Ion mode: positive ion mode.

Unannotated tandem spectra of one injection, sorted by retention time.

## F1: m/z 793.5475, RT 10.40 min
99.0871   8.2
101.1016   8.0
186.1342   7.7
257.1716   6.1
453.2639   6.8
497.3505   7.3
559.5209   8.2
629.0123   6.4
723.4833   7.5
740.5067   8.2
740.8386   10.7
761.0685   6.4
773.0059   6.8
774.1863   19.8
774.5382   11.6
774.8670   14.4
775.2004   14.6
783.4048   6.6
789.2007   60.1
789.5366   95.9
789.8788   90.0
790.2086   26.6
790.5491   22.3
791.5331   15.3
791.5815   10.7
791.8857   15.9
791.9925   9.3
793.5381   100.0

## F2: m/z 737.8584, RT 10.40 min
81.0324   17.8
117.0918   31.8
175.1319   19.5
233.1784   19.5
306.2066   28.8
379.2384   18.2
380.2459   17.8
389.2384   15.7
402.9256   18.2
409.2580   16.1
438.2874   30.9
495.3217   19.1
496.8266   19.5
525.3691   16.5
525.8452   18.2
590.4031   16.1
621.4109   16.1
622.4095   22.9
705.2351   16.1
721.2339   17.4
734.0311   28.4
734.5340   26.3
734.8301   43.2
735.0318   28.0
735.1749   64.0
735.4939   100.0
735.8327   33.1
736.1672   35.6

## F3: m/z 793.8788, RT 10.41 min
166.1298   4.9
255.1601   4.4
598.3901   5.3
690.6193   4.6
736.1548   5.2
740.8552   6.1
741.1835   4.5
745.8507   5.4
754.4874   4.8
755.8537   5.4
760.2088   6.7
764.1793   5.6
770.1802   5.7
774.1936   12.0
774.5370   14.5
774.8577   8.5
778.2919   4.6
789.5292   12.5
789.8677   26.1
790.0652   4.3
790.1178   7.1
790.2037   39.8
790.5339   5.8
791.0556   6.6
791.2762   7.5
791.5696   6.6
791.8989   11.7
793.8760   100.0

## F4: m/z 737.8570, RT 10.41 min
155.0713   24.7
159.1391   28.8
206.1384   43.1
247.8262   28.1
351.2241   25.3
379.2362   26.7
380.2500   56.8
409.2670   24.7
467.3090   37.7
524.3384   37.0
525.8493   27.4
553.8583   31.5
561.3622   27.4
561.6957   25.3
582.3931   28.8
582.8954   31.5
641.9420   27.4
677.4529   30.1
680.4876   32.9
734.5225   37.0
734.8283   87.7
735.1635   100.0
735.5027   76.7
735.8282   82.2
735.8829   44.5
736.2336   33.6

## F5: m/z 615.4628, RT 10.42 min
103.0760   7.1
108.0835   7.4
117.9615   7.1
125.0781   9.2
159.0785   8.0
174.1310   8.6
183.9523   9.2
185.9510   7.4
260.9177   10.1
323.1410   10.4
442.3020   8.9
446.2908   9.5
447.2953   8.0
448.0152   7.1
448.9878   7.1
566.9421   7.1
569.0233   9.2
587.4382   7.4
592.0167   8.9
611.9125   16.9
612.1484   18.4
612.3444   8.0
612.4003   17.2
612.6566   10.1
613.3391   9.8
613.4022   11.0
613.7562   16.3
615.4627   100.0

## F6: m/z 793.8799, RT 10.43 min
363.2061   4.4
503.3153   5.2
710.1671   4.2
725.4923   7.3
739.8489   4.2
740.1227   5.1
740.1780   8.5
740.8542   6.1
745.1832   6.4
745.5114   10.6
769.8524   4.3
774.1843   10.5
774.5350   7.3
774.8558   5.9
778.1896   5.2
789.5367   15.5
789.8695   20.6
790.2026   14.8
790.5638   14.6
791.0363   5.2
791.0818   9.9
791.3519   4.4
791.5392   9.0
791.5790   7.0
791.8867   10.3
792.0377   6.6
792.2280   13.9
793.8783   100.0

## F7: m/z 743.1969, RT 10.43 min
117.0879   18.3
233.1755   14.4
247.8311   14.2
305.8737   16.1
387.2313   10.5
625.4193   9.2
673.6994   7.8
719.9892   7.8
725.3743   7.7
725.5050   9.3
726.1661   8.4
730.6825   7.8
738.5107   15.5
739.2563   12.5
739.5154   23.7
739.5756   9.5
739.7485   7.7
739.8431   13.3
740.0042   8.2
740.1720   53.5
740.5087   100.0
740.5640   20.8
740.8426   44.3
741.0487   9.2
741.1830   40.4
741.5143   33.3

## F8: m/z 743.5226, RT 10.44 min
99.0802   24.4
115.0738   11.4
247.8338   11.8
305.8678   13.3
438.7861   22.3
466.3044   12.4
681.4525   13.3
725.4880   15.8
725.8312   23.8
737.5062   24.4
739.5087   15.6
739.7327   12.4
739.9898   16.8
740.0480   15.8
740.1694   90.3
740.5062   100.0
740.8448   39.4
741.0464   19.2
741.1696   38.9
741.5058   24.6
741.5496   17.5

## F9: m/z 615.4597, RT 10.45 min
243.9419   7.4
246.9253   12.3
249.9283   7.4
259.0006   7.4
263.1227   7.7
267.0194   6.8
271.1189   7.1
322.0462   8.9
404.9709   8.3
407.0254   8.0
413.3947   8.3
429.2859   7.7
448.9867   10.4
467.2843   7.1
551.4634   7.7
553.6261   7.7
571.3512   18.4
582.6482   13.5
611.9012   26.1
612.1666   39.3
612.4051   8.3
612.4893   12.6
612.6705   9.2
612.9199   8.9
613.1595   11.4
613.4579   7.1
613.9166   14.4
615.4664   100.0

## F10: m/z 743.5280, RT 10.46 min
99.0781   24.0
117.0897   18.1
273.1869   10.6
286.8574   11.2
306.2238   10.6
389.2543   11.0
438.2856   17.5
438.7990   13.0
447.2943   16.9
467.3114   15.2
525.8610   10.4
737.5099   17.3
739.5047   28.5
739.8302   10.4
740.0002   17.9
740.1775   59.1
740.5082   100.0
740.7043   13.2
740.7487   17.3
740.8386   49.6
741.0324   18.9
741.1782   26.8
741.4304   14.4
741.5227   14.8
741.8377   12.4
743.5214   25.4

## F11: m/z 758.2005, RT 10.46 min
99.0809   36.2
325.1693   31.5
331.2092   55.1
433.2841   29.9
466.8040   40.2
487.3189   41.7
524.3347   34.6
538.3456   36.2
583.3833   38.6
662.4466   29.9
708.1456   37.8
720.5002   35.4
723.4570   35.4
737.4977   46.5
754.5146   61.4
754.7244   33.9
754.8550   98.4
755.1822   88.2
755.5336   75.6
755.8564   66.2
756.1777   41.7
756.5529   50.4
758.2057   100.0

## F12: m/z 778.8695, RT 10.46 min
117.0936   4.0
201.1293   4.3
322.2132   5.6
336.7151   5.3
706.4575   5.7
725.4950   13.1
725.8353   7.6
726.5226   5.9
729.0513   4.5
739.0280   5.1
740.5050   5.8
745.2267   4.3
759.4933   5.8
759.8474   19.2
760.1978   9.2
774.2133   6.8
774.5385   21.5
774.8651   100.0
775.0587   5.5
775.1946   76.5
775.2708   5.2
775.5342   40.8
775.8633   10.1
776.0396   7.3
776.1329   4.0
776.5217   5.5
776.5634   4.5
778.8638   30.8

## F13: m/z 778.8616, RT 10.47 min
175.1314   4.8
253.1370   5.6
266.8409   5.3
267.1830   5.1
447.3088   8.6
467.3062   5.2
524.8431   4.7
661.3839   4.7
689.1324   4.9
725.4898   11.2
725.8279   12.7
726.1656   7.3
738.5091   7.3
759.5247   26.3
759.8524   23.5
760.1864   15.1
760.5309   7.5
769.5334   5.7
774.5411   27.2
774.8633   100.0
774.9523   7.2
775.1980   84.9
775.5499   15.8
775.8691   4.9
776.0211   13.9
776.1926   5.6
777.0588   6.2
778.8649   67.2

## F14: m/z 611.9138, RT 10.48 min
115.0753   34.3
159.0381   37.1
191.1277   31.4
203.0513   32.9
212.0922   28.6
217.0818   37.1
265.9561   32.9
273.0342   28.6
287.1898   30.0
299.0138   32.9
381.2521   32.9
430.9883   30.0
442.9585   30.0
447.2937   44.3
462.8920   35.7
494.9796   28.6
548.4843   35.7
576.3868   40.0
608.4373   71.4
608.6016   38.6
609.0063   34.3
609.0762   51.4
609.2042   30.0
609.4315   100.0
609.9394   35.7
610.1642   30.0
610.3241   35.7
611.9191   70.0

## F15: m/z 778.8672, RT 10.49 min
99.0786   4.6
271.1515   3.4
299.7354   4.0
408.2564   5.2
677.4639   3.5
725.4940   6.8
726.1658   4.2
726.5013   4.2
726.8267   6.7
744.8514   4.5
746.5055   4.3
759.5203   9.8
759.8511   5.0
760.1856   4.1
760.5211   7.1
774.5287   26.9
774.8626   100.0
775.1986   50.8
775.5389   31.2
775.8787   5.3
776.0464   5.2
776.1785   6.8
776.5526   7.5
777.0815   4.6
777.3480   3.4
778.8647   66.2

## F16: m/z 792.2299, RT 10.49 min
123.0422   12.4
155.0695   13.4
230.1222   11.1
379.2390   11.1
413.3062   14.7
448.2898   12.1
455.3355   15.0
610.9151   15.4
673.9662   13.7
711.2132   11.4
726.0223   15.7
740.2621   11.4
743.8123   14.4
745.1711   16.7
759.9102   11.1
774.2034   14.7
774.5495   22.2
774.8679   17.7
786.2026   12.7
787.8624   11.1
788.1934   18.6
788.5623   19.9
788.8729   44.1
789.2039   100.0
789.5453   76.8
789.8900   13.1
790.5374   50.0
792.2299   14.7

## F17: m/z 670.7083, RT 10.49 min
121.9900   10.4
162.0116   11.4
175.1375   16.4
183.0147   9.1
215.1458   11.4
253.8458   9.4
255.1579   9.4
283.1215   9.1
307.1733   10.7
312.1730   11.1
332.9651   9.1
415.9334   9.7
436.9588   9.1
449.3116   9.1
496.2975   11.7
529.0107   13.1
608.0651   9.4
638.4803   9.4
662.9631   9.4
666.9956   82.6
667.2006   12.4
667.4476   17.8
667.4958   44.3
668.0085   17.1
668.2376   19.1
668.4363   10.7
668.4880   12.4
670.7031   100.0
